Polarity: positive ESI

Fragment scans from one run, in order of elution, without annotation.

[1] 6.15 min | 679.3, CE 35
x=357.2 y=2 / x=373.3 y=2 / x=401.1 y=3 / x=464.2 y=17 /
x=490.2 y=15 / x=508.2 y=7 / x=514.3 y=3 / x=517.3 y=4 /
x=521.4 y=10 / x=522.2 y=100 / x=523.2 y=20 / x=524.3 y=5 /
x=526.2 y=3 / x=603.4 y=4 / x=611.3 y=8 / x=619.3 y=4 /
x=629.3 y=15 / x=643.3 y=45 / x=646.5 y=7 / x=647.3 y=91 /
x=660.3 y=3 / x=661.3 y=9

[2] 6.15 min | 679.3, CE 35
x=401.2 y=3 / x=464.3 y=15 / x=465.3 y=5 / x=490.3 y=12 /
x=491.3 y=5 / x=508.2 y=7 / x=514.2 y=4 / x=517.4 y=5 /
x=522.3 y=91 / x=523.3 y=33 / x=524.3 y=4 / x=526.2 y=4 /
x=611.3 y=5 / x=619.3 y=4 / x=629.3 y=11 / x=630.3 y=6 /
x=643.3 y=37 / x=644.3 y=16 / x=647.3 y=100 / x=648.3 y=35 /
x=661.3 y=11 / x=662.3 y=6

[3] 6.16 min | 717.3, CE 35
x=361.2 y=1 / x=502.2 y=2 / x=528.2 y=4 / x=560.2 y=9 /
x=561.2 y=1 / x=640.3 y=2 / x=641.3 y=8 / x=657.3 y=3 /
x=684.4 y=2 / x=685.3 y=100 / x=686.2 y=9 / x=699.2 y=2

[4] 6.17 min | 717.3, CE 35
x=361.2 y=1 / x=502.2 y=2 / x=528.2 y=5 / x=560.3 y=10 /
x=640.3 y=2 / x=641.3 y=7 / x=657.3 y=3 / x=684.4 y=2 /
x=685.3 y=100 / x=686.2 y=7 / x=699.3 y=2

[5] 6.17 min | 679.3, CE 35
x=401.1 y=4 / x=464.2 y=16 / x=465.2 y=5 / x=490.2 y=11 /
x=491.2 y=5 / x=508.2 y=8 / x=517.3 y=5 / x=522.2 y=90 /
x=523.2 y=31 / x=524.2 y=5 / x=526.2 y=4 / x=603.3 y=4 /
x=611.3 y=6 / x=619.3 y=4 / x=629.3 y=14 / x=630.3 y=6 /
x=643.3 y=36 / x=644.3 y=15 / x=647.3 y=100 / x=648.3 y=37 /
x=661.3 y=11 / x=662.3 y=6

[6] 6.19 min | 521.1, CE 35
x=153.1 y=3 / x=195.1 y=2 / x=273.1 y=100 / x=297.1 y=4 /
x=315.1 y=8 / x=339.1 y=4 / x=367.2 y=1 / x=381.1 y=5 /
x=383.1 y=2 / x=401.1 y=3 / x=467.2 y=1 / x=485.1 y=6 /
x=488.2 y=2 / x=503.1 y=10

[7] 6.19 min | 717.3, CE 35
x=361.1 y=2 / x=502.2 y=2 / x=528.2 y=5 / x=560.2 y=10 /
x=641.3 y=6 / x=657.3 y=2 / x=684.3 y=2 / x=685.2 y=100 /
x=686.2 y=12 / x=698.2 y=1 / x=699.2 y=2

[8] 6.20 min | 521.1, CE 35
x=153.1 y=3 / x=195.1 y=2 / x=273.1 y=100 / x=297.1 y=4 /
x=315.1 y=9 / x=339.1 y=4 / x=381.1 y=6 / x=383.1 y=2 /
x=401.1 y=3 / x=485.1 y=5 / x=488.2 y=1 / x=503.1 y=10

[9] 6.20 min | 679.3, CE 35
x=315.2 y=2 / x=373.1 y=2 / x=401.2 y=3 / x=464.2 y=18 /
x=490.2 y=17 / x=508.2 y=9 / x=517.3 y=3 / x=521.4 y=5 /
x=522.3 y=68 / x=523.3 y=9 / x=524.3 y=2 / x=526.2 y=2 /
x=587.3 y=2 / x=603.3 y=5 / x=611.3 y=8 / x=619.3 y=4 /
x=629.3 y=14 / x=643.3 y=23 / x=646.2 y=4 / x=647.3 y=100 /
x=660.3 y=3 / x=661.3 y=8

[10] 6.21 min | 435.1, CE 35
x=273.1 y=100 / x=273.7 y=2 / x=417.1 y=1

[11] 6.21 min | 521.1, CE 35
x=153.1 y=3 / x=195.0 y=1 / x=273.1 y=100 / x=297.0 y=4 /
x=315.1 y=8 / x=339.1 y=4 / x=381.1 y=5 / x=383.0 y=3 /
x=401.0 y=3 / x=467.1 y=1 / x=485.0 y=6 / x=503.1 y=11

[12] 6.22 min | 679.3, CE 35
x=315.2 y=2 / x=337.2 y=1 / x=357.1 y=1 / x=401.1 y=4 /
x=433.2 y=1 / x=464.2 y=18 / x=490.2 y=14 / x=508.2 y=8 /
x=514.2 y=2 / x=522.2 y=45 / x=523.2 y=4 / x=526.2 y=1 /
x=587.3 y=2 / x=603.3 y=5 / x=611.2 y=6 / x=619.3 y=2 /
x=629.3 y=14 / x=643.3 y=12 / x=646.6 y=4 / x=647.3 y=100 /
x=648.4 y=1 / x=661.3 y=4

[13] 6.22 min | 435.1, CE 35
x=273.1 y=100

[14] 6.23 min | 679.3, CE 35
x=315.2 y=2 / x=337.2 y=1 / x=357.1 y=1 / x=401.2 y=3 /
x=464.2 y=18 / x=490.2 y=15 / x=508.2 y=7 / x=514.2 y=2 /
x=521.4 y=2 / x=522.2 y=37 / x=523.2 y=2 / x=587.2 y=2 /
x=603.3 y=4 / x=611.3 y=6 / x=619.3 y=2 / x=629.3 y=13 /
x=643.3 y=9 / x=646.3 y=2 / x=647.3 y=100 / x=648.3 y=1 /
x=661.3 y=3

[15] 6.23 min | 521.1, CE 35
x=153.0 y=3 / x=195.1 y=1 / x=273.1 y=100 / x=297.0 y=4 /
x=315.1 y=8 / x=339.1 y=4 / x=381.1 y=5 / x=383.0 y=2 /
x=401.0 y=3 / x=485.1 y=6 / x=503.1 y=11

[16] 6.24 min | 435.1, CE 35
x=273.1 y=100

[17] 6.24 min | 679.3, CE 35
x=401.2 y=4 / x=464.2 y=14 / x=465.2 y=5 / x=490.2 y=11 /
x=491.2 y=4 / x=508.2 y=8 / x=509.2 y=2 / x=514.2 y=2 /
x=522.2 y=36 / x=523.2 y=12 / x=603.3 y=4 / x=604.3 y=2 /
x=611.3 y=4 / x=612.4 y=2 / x=619.3 y=3 / x=629.3 y=11 /
x=630.3 y=5 / x=643.3 y=7 / x=644.3 y=4 / x=647.3 y=100 /
x=648.2 y=41 / x=661.3 y=4

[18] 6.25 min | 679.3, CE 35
x=299.2 y=1 / x=315.1 y=1 / x=337.2 y=1 / x=357.2 y=1 /
x=383.2 y=1 / x=401.2 y=3 / x=464.3 y=17 / x=482.3 y=1 /
x=490.3 y=15 / x=508.2 y=8 / x=514.3 y=1 / x=522.3 y=34 /
x=523.3 y=2 / x=587.3 y=1 / x=603.3 y=4 / x=611.3 y=5 /
x=619.4 y=3 / x=629.3 y=12 / x=643.3 y=7 / x=646.4 y=3 /
x=647.3 y=100 / x=661.3 y=3

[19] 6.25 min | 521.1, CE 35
x=153.1 y=3 / x=195.0 y=2 / x=273.1 y=100 / x=297.1 y=3 /
x=315.1 y=8 / x=339.1 y=3 / x=381.1 y=5 / x=383.1 y=2 /
x=401.1 y=3 / x=467.1 y=1 / x=485.1 y=5 / x=503.1 y=10

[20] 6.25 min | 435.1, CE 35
x=273.1 y=100

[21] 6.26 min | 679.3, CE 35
x=401.1 y=3 / x=464.2 y=14 / x=465.2 y=6 / x=490.2 y=11 /
x=491.2 y=4 / x=508.2 y=9 / x=509.2 y=2 / x=514.2 y=2 /
x=522.2 y=34 / x=523.2 y=10 / x=603.3 y=5 / x=611.2 y=4 /
x=612.3 y=2 / x=619.3 y=3 / x=629.3 y=11 / x=630.3 y=5 /
x=643.4 y=7 / x=644.3 y=3 / x=646.7 y=3 / x=647.3 y=100 /
x=648.2 y=39 / x=661.3 y=3

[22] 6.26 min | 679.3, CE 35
x=315.2 y=2 / x=357.2 y=1 / x=383.1 y=1 / x=401.2 y=3 /
x=433.2 y=1 / x=464.3 y=16 / x=490.2 y=13 / x=508.2 y=7 /
x=514.3 y=2 / x=522.2 y=32 / x=523.2 y=1 / x=587.3 y=2 /
x=603.3 y=5 / x=611.3 y=5 / x=619.3 y=3 / x=629.3 y=13 /
x=643.3 y=6 / x=647.3 y=100 / x=648.3 y=2 / x=661.3 y=3

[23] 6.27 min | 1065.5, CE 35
x=325.0 y=4 / x=399.3 y=8 / x=415.4 y=2 / x=417.3 y=100 /
x=435.2 y=17 / x=543.3 y=4 / x=561.3 y=4 / x=578.5 y=3 /
x=579.4 y=73 / x=597.3 y=3 / x=705.6 y=1 / x=723.5 y=1 /
x=740.1 y=1 / x=741.5 y=21 / x=817.2 y=1 / x=885.6 y=2 /
x=901.6 y=2 / x=902.7 y=2 / x=903.6 y=9 / x=1029.6 y=2 /
x=1046.7 y=1 / x=1047.7 y=2

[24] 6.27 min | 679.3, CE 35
x=401.2 y=4 / x=464.2 y=14 / x=465.3 y=5 / x=490.2 y=11 /
x=491.2 y=5 / x=508.2 y=8 / x=509.2 y=2 / x=514.2 y=2 /
x=522.2 y=36 / x=523.2 y=10 / x=603.3 y=4 / x=611.3 y=4 /
x=612.3 y=2 / x=619.3 y=2 / x=629.3 y=11 / x=630.3 y=5 /
x=643.3 y=7 / x=644.3 y=2 / x=647.3 y=100 / x=648.2 y=37 /
x=648.9 y=2 / x=661.3 y=4

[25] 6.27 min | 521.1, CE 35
x=153.0 y=3 / x=195.1 y=2 / x=273.1 y=100 / x=297.1 y=3 /
x=315.1 y=8 / x=339.1 y=4 / x=381.1 y=5 / x=383.0 y=2 /
x=401.1 y=2 / x=467.2 y=1 / x=485.1 y=6 / x=503.1 y=10

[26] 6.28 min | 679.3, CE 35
x=299.2 y=1 / x=315.2 y=2 / x=337.2 y=1 / x=357.2 y=1 /
x=383.2 y=1 / x=401.2 y=4 / x=464.2 y=18 / x=490.2 y=15 /
x=508.2 y=8 / x=514.3 y=1 / x=522.2 y=36 / x=523.3 y=1 /
x=587.4 y=2 / x=603.3 y=5 / x=611.3 y=6 / x=619.3 y=3 /
x=629.3 y=15 / x=643.3 y=7 / x=647.3 y=100 / x=647.9 y=5 /
x=661.3 y=3

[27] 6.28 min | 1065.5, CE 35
x=325.1 y=4 / x=381.3 y=2 / x=399.3 y=11 / x=415.4 y=2 /
x=417.3 y=100 / x=435.2 y=14 / x=525.4 y=1 / x=543.3 y=4 /
x=561.3 y=3 / x=578.7 y=6 / x=579.4 y=71 / x=597.4 y=2 /
x=705.5 y=2 / x=723.6 y=2 / x=741.5 y=26 / x=885.6 y=3 /
x=901.5 y=1 / x=902.5 y=3 / x=903.5 y=11 / x=1029.6 y=2 /
x=1046.8 y=1 / x=1047.7 y=2

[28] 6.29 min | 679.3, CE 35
x=401.1 y=4 / x=464.2 y=14 / x=465.2 y=6 / x=490.2 y=11 /
x=491.2 y=5 / x=508.2 y=9 / x=509.2 y=2 / x=514.3 y=2 /
x=522.2 y=33 / x=523.2 y=11 / x=603.3 y=4 / x=604.3 y=2 /
x=611.3 y=4 / x=619.3 y=3 / x=629.3 y=10 / x=630.3 y=5 /
x=643.3 y=7 / x=644.3 y=3 / x=647.3 y=100 / x=648.2 y=39 /
x=648.9 y=2 / x=661.3 y=4

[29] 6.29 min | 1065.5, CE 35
x=325.0 y=4 / x=399.3 y=8 / x=400.4 y=3 / x=417.3 y=100 /
x=418.3 y=28 / x=435.3 y=14 / x=436.2 y=5 / x=543.5 y=3 /
x=561.4 y=3 / x=578.4 y=3 / x=579.3 y=70 / x=580.3 y=26 /
x=597.3 y=2 / x=741.4 y=24 / x=742.4 y=10 / x=902.5 y=2 /
x=903.5 y=13 / x=904.5 y=6 / x=1029.6 y=3 / x=1030.6 y=2 /
x=1047.5 y=2 / x=1048.6 y=2

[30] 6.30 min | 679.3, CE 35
x=299.2 y=1 / x=315.2 y=2 / x=337.2 y=1 / x=383.1 y=1 /
x=401.2 y=3 / x=464.2 y=18 / x=490.2 y=15 / x=508.1 y=8 /
x=514.2 y=1 / x=522.2 y=35 / x=523.2 y=1 / x=526.1 y=1 /
x=587.3 y=2 / x=603.3 y=5 / x=611.3 y=6 / x=619.3 y=3 /
x=629.3 y=14 / x=643.3 y=7 / x=646.4 y=3 / x=647.3 y=100 /
x=648.3 y=2 / x=661.3 y=3

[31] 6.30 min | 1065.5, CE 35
x=325.1 y=3 / x=399.3 y=11 / x=413.4 y=1 / x=415.3 y=2 /
x=417.3 y=100 / x=418.0 y=2 / x=435.2 y=14 / x=525.4 y=1 /
x=543.4 y=4 / x=561.3 y=4 / x=578.6 y=5 / x=579.4 y=74 /
x=597.4 y=2 / x=705.4 y=2 / x=723.5 y=1 / x=741.5 y=24 /
x=885.6 y=2 / x=901.6 y=2 / x=902.8 y=3 / x=903.6 y=7 /
x=1029.8 y=3 / x=1046.8 y=2

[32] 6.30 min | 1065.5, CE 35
x=325.1 y=4 / x=399.3 y=9 / x=400.4 y=3 / x=417.3 y=100 /
x=418.3 y=28 / x=435.2 y=14 / x=436.3 y=5 / x=543.4 y=2 /
x=561.4 y=2 / x=579.3 y=65 / x=580.4 y=28 / x=597.3 y=2 /
x=705.4 y=2 / x=741.5 y=19 / x=742.4 y=11 / x=885.4 y=2 /
x=902.7 y=2 / x=903.6 y=8 / x=904.5 y=7 / x=1028.6 y=2 /
x=1029.6 y=3 / x=1047.7 y=2

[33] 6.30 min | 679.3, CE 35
x=401.2 y=4 / x=464.2 y=15 / x=465.2 y=6 / x=490.2 y=11 /
x=491.2 y=5 / x=508.2 y=8 / x=509.2 y=2 / x=514.2 y=2 /
x=522.2 y=35 / x=523.2 y=10 / x=587.3 y=2 / x=603.4 y=4 /
x=611.3 y=4 / x=612.3 y=2 / x=619.3 y=3 / x=629.3 y=10 /
x=630.3 y=5 / x=643.3 y=6 / x=644.3 y=2 / x=647.3 y=100 /
x=648.3 y=37 / x=661.3 y=3

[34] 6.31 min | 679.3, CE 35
x=299.2 y=1 / x=315.2 y=2 / x=337.1 y=1 / x=357.1 y=1 /
x=383.1 y=1 / x=401.2 y=4 / x=464.2 y=18 / x=490.2 y=15 /
x=508.1 y=7 / x=514.2 y=2 / x=522.2 y=33 / x=526.2 y=1 /
x=587.2 y=2 / x=603.3 y=5 / x=611.3 y=6 / x=619.3 y=3 /
x=629.3 y=13 / x=643.3 y=7 / x=646.2 y=2 / x=647.3 y=100 /
x=648.0 y=5 / x=661.3 y=3

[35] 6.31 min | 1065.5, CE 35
x=325.2 y=3 / x=381.3 y=1 / x=399.3 y=9 / x=415.4 y=2 /
x=417.3 y=100 / x=435.3 y=14 / x=525.4 y=2 / x=543.4 y=4 /
x=561.4 y=4 / x=579.3 y=69 / x=597.4 y=2 / x=705.5 y=2 /
x=723.4 y=2 / x=741.4 y=24 / x=885.6 y=2 / x=901.5 y=1 /
x=902.4 y=1 / x=903.5 y=10 / x=1028.7 y=1 / x=1029.7 y=2 /
x=1046.8 y=1 / x=1047.6 y=2

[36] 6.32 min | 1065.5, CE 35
x=325.1 y=3 / x=399.3 y=9 / x=400.4 y=2 / x=417.3 y=100 /
x=418.3 y=24 / x=435.2 y=15 / x=436.3 y=4 / x=543.4 y=3 /
x=561.4 y=3 / x=579.3 y=72 / x=580.4 y=22 / x=597.4 y=2 /
x=705.6 y=2 / x=741.4 y=22 / x=742.5 y=9 / x=902.8 y=3 /
x=903.6 y=9 / x=904.6 y=5 / x=1028.7 y=2 / x=1029.6 y=2 /
x=1030.7 y=2 / x=1047.6 y=3

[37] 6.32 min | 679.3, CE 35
x=401.2 y=4 / x=464.2 y=16 / x=465.2 y=5 / x=490.2 y=11 /
x=491.2 y=4 / x=508.2 y=8 / x=509.2 y=2 / x=514.2 y=2 /
x=522.2 y=37 / x=523.2 y=11 / x=603.3 y=4 / x=604.3 y=2 /
x=611.3 y=4 / x=612.3 y=2 / x=619.3 y=3 / x=629.3 y=11 /
x=630.3 y=5 / x=643.3 y=6 / x=644.3 y=3 / x=647.3 y=100 /
x=648.3 y=42 / x=661.3 y=4

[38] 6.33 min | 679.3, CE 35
x=315.2 y=2 / x=337.1 y=1 / x=357.2 y=1 / x=383.1 y=1 /
x=401.2 y=4 / x=464.2 y=18 / x=482.2 y=1 / x=490.2 y=15 /
x=508.2 y=7 / x=514.3 y=1 / x=522.2 y=32 / x=523.3 y=1 /
x=587.2 y=2 / x=603.3 y=4 / x=611.2 y=5 / x=619.3 y=3 /
x=629.3 y=14 / x=643.3 y=7 / x=647.2 y=100 / x=647.9 y=5 /
x=661.3 y=3

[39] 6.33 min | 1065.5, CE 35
x=325.2 y=3 / x=381.4 y=2 / x=399.3 y=10 / x=413.4 y=1 /
x=417.3 y=100 / x=435.2 y=17 / x=525.3 y=2 / x=543.4 y=3 /
x=561.4 y=4 / x=578.4 y=5 / x=579.3 y=77 / x=597.3 y=2 /
x=705.5 y=2 / x=723.5 y=1 / x=741.4 y=25 / x=885.4 y=2 /
x=901.5 y=2 / x=902.8 y=2 / x=903.5 y=7 / x=1016.6 y=2 /
x=1029.7 y=2 / x=1047.6 y=2

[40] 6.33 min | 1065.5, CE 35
x=325.2 y=3 / x=399.3 y=10 / x=417.3 y=100 / x=418.3 y=31 /
x=435.3 y=14 / x=436.2 y=4 / x=543.4 y=4 / x=544.4 y=2 /
x=561.4 y=3 / x=579.4 y=70 / x=580.4 y=26 / x=597.4 y=2 /
x=705.5 y=2 / x=741.4 y=23 / x=742.4 y=9 / x=903.4 y=11 /
x=904.5 y=5 / x=1016.7 y=2 / x=1028.6 y=3 / x=1029.7 y=3 /
x=1030.6 y=2 / x=1034.7 y=2

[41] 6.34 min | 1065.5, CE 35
x=325.1 y=3 / x=381.3 y=1 / x=399.3 y=9 / x=413.4 y=1 /
x=415.3 y=1 / x=417.3 y=100 / x=435.2 y=13 / x=525.5 y=1 /
x=543.4 y=3 / x=561.3 y=3 / x=579.3 y=69 / x=580.0 y=1 /
x=597.2 y=1 / x=705.5 y=2 / x=741.4 y=22 / x=885.5 y=1 /
x=901.5 y=2 / x=902.6 y=2 / x=903.5 y=8 / x=1016.6 y=2 /
x=1029.6 y=2 / x=1034.6 y=2

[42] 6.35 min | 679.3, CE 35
x=299.1 y=1 / x=315.1 y=2 / x=337.1 y=1 / x=357.2 y=1 /
x=401.1 y=4 / x=464.2 y=18 / x=482.2 y=1 / x=490.2 y=15 /
x=508.2 y=8 / x=514.1 y=2 / x=522.2 y=35 / x=523.2 y=2 /
x=526.3 y=1 / x=587.2 y=2 / x=603.3 y=4 / x=611.2 y=6 /
x=619.3 y=3 / x=629.3 y=14 / x=643.3 y=7 / x=647.3 y=100 /
x=647.9 y=5 / x=661.3 y=3

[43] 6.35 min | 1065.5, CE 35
x=325.1 y=3 / x=399.3 y=7 / x=400.3 y=3 / x=417.3 y=100 /
x=418.3 y=27 / x=435.3 y=16 / x=436.3 y=4 / x=543.3 y=3 /
x=561.4 y=3 / x=578.4 y=3 / x=579.3 y=69 / x=580.3 y=23 /
x=740.8 y=3 / x=741.5 y=18 / x=742.4 y=9 / x=902.8 y=3 /
x=903.6 y=10 / x=904.6 y=4 / x=1016.7 y=2 / x=1029.6 y=3 /
x=1035.6 y=2 / x=1047.4 y=3

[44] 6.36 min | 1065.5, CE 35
x=325.1 y=3 / x=399.3 y=9 / x=417.3 y=100 / x=435.3 y=14 /
x=525.3 y=2 / x=543.4 y=3 / x=561.4 y=3 / x=577.7 y=2 /
x=579.4 y=67 / x=597.4 y=2 / x=705.4 y=2 / x=723.5 y=2 /
x=741.5 y=22 / x=885.6 y=1 / x=901.5 y=2 / x=903.4 y=9 /
x=1016.7 y=3 / x=1017.7 y=2 / x=1029.0 y=1 / x=1029.6 y=2 /
x=1034.6 y=4 / x=1047.6 y=2

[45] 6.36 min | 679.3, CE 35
x=299.2 y=1 / x=315.2 y=2 / x=337.2 y=1 / x=357.2 y=1 /
x=401.2 y=4 / x=464.2 y=18 / x=482.3 y=1 / x=490.2 y=16 /
x=508.2 y=8 / x=514.2 y=1 / x=522.2 y=36 / x=523.3 y=2 /
x=526.1 y=1 / x=587.3 y=2 / x=603.3 y=5 / x=611.3 y=6 /
x=619.3 y=3 / x=629.3 y=14 / x=643.3 y=8 / x=647.3 y=100 /
x=647.9 y=5 / x=661.3 y=4

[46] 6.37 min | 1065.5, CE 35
x=325.0 y=4 / x=399.3 y=11 / x=400.3 y=3 / x=416.7 y=4 /
x=417.3 y=100 / x=418.3 y=28 / x=435.2 y=14 / x=436.3 y=5 /
x=525.4 y=3 / x=561.3 y=4 / x=579.4 y=75 / x=580.4 y=28 /
x=741.5 y=23 / x=742.5 y=15 / x=902.6 y=3 / x=903.6 y=10 /
x=904.6 y=6 / x=1017.7 y=4 / x=1028.6 y=3 / x=1034.7 y=5 /
x=1035.7 y=5 / x=1047.5 y=4

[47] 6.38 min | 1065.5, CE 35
x=325.0 y=5 / x=381.3 y=2 / x=399.3 y=10 / x=417.3 y=100 /
x=435.2 y=15 / x=525.4 y=2 / x=543.4 y=3 / x=561.5 y=4 /
x=579.4 y=68 / x=597.4 y=2 / x=705.5 y=3 / x=741.4 y=23 /
x=902.7 y=2 / x=903.6 y=9 / x=1016.6 y=5 / x=1017.6 y=2 /
x=1018.7 y=2 / x=1028.8 y=2 / x=1029.7 y=2 / x=1034.7 y=3 /
x=1046.7 y=2 / x=1047.6 y=3

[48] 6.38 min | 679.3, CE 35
x=299.1 y=1 / x=315.1 y=2 / x=337.1 y=1 / x=401.1 y=4 /
x=464.2 y=18 / x=482.3 y=1 / x=490.2 y=15 / x=508.3 y=7 /
x=514.2 y=2 / x=522.2 y=36 / x=523.2 y=2 / x=526.2 y=1 /
x=587.3 y=2 / x=603.3 y=5 / x=611.2 y=6 / x=619.3 y=3 /
x=629.3 y=14 / x=643.3 y=8 / x=646.4 y=3 / x=647.3 y=100 /
x=647.9 y=5 / x=661.3 y=4

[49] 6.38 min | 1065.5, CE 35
x=325.0 y=5 / x=399.3 y=8 / x=417.3 y=100 / x=418.3 y=32 /
x=435.2 y=16 / x=436.2 y=5 / x=543.4 y=3 / x=579.4 y=73 /
x=580.4 y=26 / x=597.4 y=3 / x=741.4 y=24 / x=742.5 y=13 /
x=901.6 y=2 / x=903.5 y=8 / x=904.5 y=6 / x=1016.8 y=5 /
x=1017.6 y=3 / x=1028.6 y=3 / x=1029.6 y=3 / x=1034.7 y=4 /
x=1047.6 y=4 / x=1048.6 y=3

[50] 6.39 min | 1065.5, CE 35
x=325.0 y=3 / x=399.3 y=8 / x=417.3 y=100 / x=435.3 y=12 /
x=525.4 y=1 / x=543.3 y=3 / x=561.3 y=4 / x=578.4 y=3 /
x=579.4 y=59 / x=597.4 y=2 / x=723.5 y=1 / x=741.4 y=20 /
x=901.5 y=2 / x=902.5 y=2 / x=903.5 y=10 / x=1016.6 y=5 /
x=1018.7 y=1 / x=1029.6 y=3 / x=1034.7 y=4 / x=1041.6 y=1 /
x=1046.7 y=2 / x=1047.6 y=4

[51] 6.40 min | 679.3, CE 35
x=315.2 y=2 / x=337.1 y=1 / x=357.1 y=1 / x=383.3 y=1 /
x=401.1 y=4 / x=464.2 y=19 / x=490.2 y=17 / x=508.2 y=9 /
x=514.3 y=2 / x=521.2 y=1 / x=522.2 y=37 / x=523.2 y=2 /
x=587.3 y=2 / x=603.3 y=5 / x=611.3 y=6 / x=619.3 y=3 /
x=629.3 y=14 / x=643.3 y=7 / x=646.3 y=3 / x=647.3 y=100 /
x=647.9 y=4 / x=661.3 y=4

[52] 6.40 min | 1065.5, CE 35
x=325.0 y=3 / x=399.3 y=8 / x=400.4 y=3 / x=417.3 y=100 /
x=418.3 y=32 / x=435.2 y=15 / x=436.3 y=4 / x=543.4 y=4 /
x=561.3 y=4 / x=579.4 y=79 / x=580.3 y=30 / x=597.4 y=3 /
x=741.4 y=23 / x=742.5 y=10 / x=903.6 y=11 / x=904.5 y=5 /
x=1016.6 y=6 / x=1017.6 y=5 / x=1028.6 y=4 / x=1034.7 y=5 /
x=1047.6 y=6 / x=1048.5 y=3

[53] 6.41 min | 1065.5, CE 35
x=325.1 y=4 / x=399.3 y=8 / x=416.7 y=4 / x=417.3 y=100 /
x=435.3 y=14 / x=543.4 y=3 / x=561.4 y=3 / x=578.8 y=5 /
x=579.4 y=64 / x=597.4 y=3 / x=705.5 y=2 / x=740.8 y=2 /
x=741.5 y=24 / x=902.7 y=2 / x=903.5 y=9 / x=1016.7 y=8 /
x=1017.6 y=4 / x=1018.7 y=2 / x=1034.6 y=7 / x=1041.6 y=2 /
x=1046.6 y=6 / x=1047.6 y=5

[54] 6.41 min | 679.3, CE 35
x=315.1 y=2 / x=337.1 y=1 / x=357.3 y=1 / x=383.2 y=1 /
x=401.2 y=5 / x=464.2 y=19 / x=490.2 y=16 / x=508.2 y=8 /
x=514.2 y=2 / x=516.5 y=2 / x=522.2 y=35 / x=523.2 y=1 /
x=587.3 y=2 / x=603.3 y=4 / x=611.3 y=6 / x=619.3 y=3 /
x=629.3 y=15 / x=643.3 y=8 / x=646.4 y=3 / x=647.3 y=100 /
x=648.0 y=4 / x=661.3 y=4

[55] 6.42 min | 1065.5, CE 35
x=325.1 y=3 / x=399.3 y=10 / x=417.3 y=100 / x=418.3 y=28 /
x=435.2 y=12 / x=436.3 y=4 / x=543.4 y=3 / x=579.4 y=77 /
x=580.4 y=25 / x=741.5 y=22 / x=742.5 y=11 / x=902.7 y=3 /
x=903.5 y=12 / x=904.5 y=6 / x=1016.7 y=4 / x=1017.8 y=4 /
x=1028.7 y=4 / x=1029.7 y=3 / x=1034.7 y=3 / x=1041.7 y=3 /
x=1047.6 y=8 / x=1048.7 y=3

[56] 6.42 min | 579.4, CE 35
x=255.2 y=21 / x=256.2 y=3 / x=273.2 y=44 / x=285.3 y=1 /
x=381.3 y=1 / x=399.3 y=3 / x=416.5 y=3 / x=417.3 y=88 /
x=435.3 y=7 / x=535.3 y=1 / x=543.4 y=2 / x=560.4 y=100 /
x=561.4 y=39 / x=562.3 y=5

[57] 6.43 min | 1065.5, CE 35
x=325.1 y=2 / x=399.3 y=8 / x=417.3 y=100 / x=435.2 y=17 /
x=543.3 y=4 / x=561.3 y=3 / x=579.3 y=71 / x=597.4 y=2 /
x=723.4 y=2 / x=741.5 y=21 / x=885.5 y=2 / x=902.5 y=2 /
x=903.5 y=11 / x=1016.6 y=8 / x=1017.6 y=3 / x=1018.6 y=3 /
x=1029.5 y=3 / x=1034.6 y=6 / x=1041.6 y=5 / x=1046.6 y=9 /
x=1047.6 y=5 / x=1048.6 y=2

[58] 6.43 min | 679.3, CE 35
x=315.1 y=2 / x=337.2 y=1 / x=357.2 y=1 / x=383.2 y=1 /
x=401.1 y=4 / x=464.2 y=17 / x=482.2 y=1 / x=490.2 y=15 /
x=508.2 y=8 / x=514.2 y=2 / x=516.4 y=2 / x=522.2 y=36 /
x=523.3 y=1 / x=587.2 y=2 / x=603.3 y=5 / x=611.2 y=6 /
x=619.3 y=3 / x=629.3 y=13 / x=643.3 y=8 / x=646.3 y=3 /
x=647.3 y=100 / x=661.3 y=4

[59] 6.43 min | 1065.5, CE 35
x=399.3 y=6 / x=400.4 y=4 / x=417.3 y=100 / x=418.3 y=33 /
x=435.2 y=15 / x=561.4 y=3 / x=578.7 y=3 / x=579.4 y=62 /
x=580.4 y=29 / x=741.4 y=18 / x=742.4 y=13 / x=902.7 y=3 /
x=903.5 y=7 / x=904.5 y=5 / x=1016.7 y=7 / x=1017.7 y=6 /
x=1028.6 y=3 / x=1029.6 y=4 / x=1034.6 y=11 / x=1042.6 y=3 /
x=1047.7 y=8 / x=1048.6 y=4

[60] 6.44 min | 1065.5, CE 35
x=325.1 y=3 / x=399.3 y=8 / x=417.3 y=100 / x=435.3 y=15 /
x=543.4 y=3 / x=561.3 y=2 / x=579.4 y=63 / x=597.3 y=2 /
x=705.5 y=2 / x=723.4 y=2 / x=741.5 y=21 / x=885.5 y=2 /
x=902.5 y=2 / x=903.5 y=8 / x=1016.6 y=6 / x=1017.6 y=4 /
x=1018.7 y=1 / x=1029.6 y=3 / x=1041.7 y=2 / x=1046.7 y=9 /
x=1047.7 y=8 / x=1048.7 y=2

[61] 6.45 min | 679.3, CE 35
x=315.2 y=2 / x=337.1 y=1 / x=383.3 y=2 / x=401.1 y=3 /
x=464.2 y=17 / x=490.2 y=15 / x=508.2 y=9 / x=514.3 y=2 /
x=516.3 y=2 / x=517.4 y=1 / x=522.2 y=34 / x=523.3 y=1 /
x=587.2 y=2 / x=603.3 y=5 / x=611.2 y=6 / x=619.2 y=3 /
x=629.3 y=13 / x=643.2 y=8 / x=647.2 y=100 / x=655.3 y=1 /
x=660.3 y=2 / x=661.3 y=5

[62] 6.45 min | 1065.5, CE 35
x=325.0 y=5 / x=399.3 y=8 / x=417.3 y=100 / x=418.4 y=35 /
x=435.3 y=15 / x=436.3 y=6 / x=543.4 y=3 / x=579.3 y=77 /
x=580.4 y=32 / x=741.4 y=24 / x=742.5 y=12 / x=902.7 y=3 /
x=903.5 y=11 / x=904.6 y=7 / x=1016.7 y=5 / x=1017.6 y=8 /
x=1028.6 y=4 / x=1029.8 y=3 / x=1034.5 y=7 / x=1042.6 y=5 /
x=1047.6 y=12 / x=1048.7 y=7

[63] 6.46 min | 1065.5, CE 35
x=325.1 y=3 / x=399.3 y=8 / x=417.3 y=100 / x=435.3 y=14 /
x=543.4 y=3 / x=561.4 y=3 / x=579.4 y=70 / x=597.3 y=2 /
x=741.5 y=22 / x=885.4 y=2 / x=901.5 y=2 / x=902.7 y=3 /
x=903.6 y=10 / x=1016.7 y=7 / x=1017.7 y=4 / x=1018.7 y=2 /
x=1028.7 y=2 / x=1029.6 y=2 / x=1034.7 y=4 / x=1041.7 y=6 /
x=1046.6 y=10 / x=1047.7 y=9
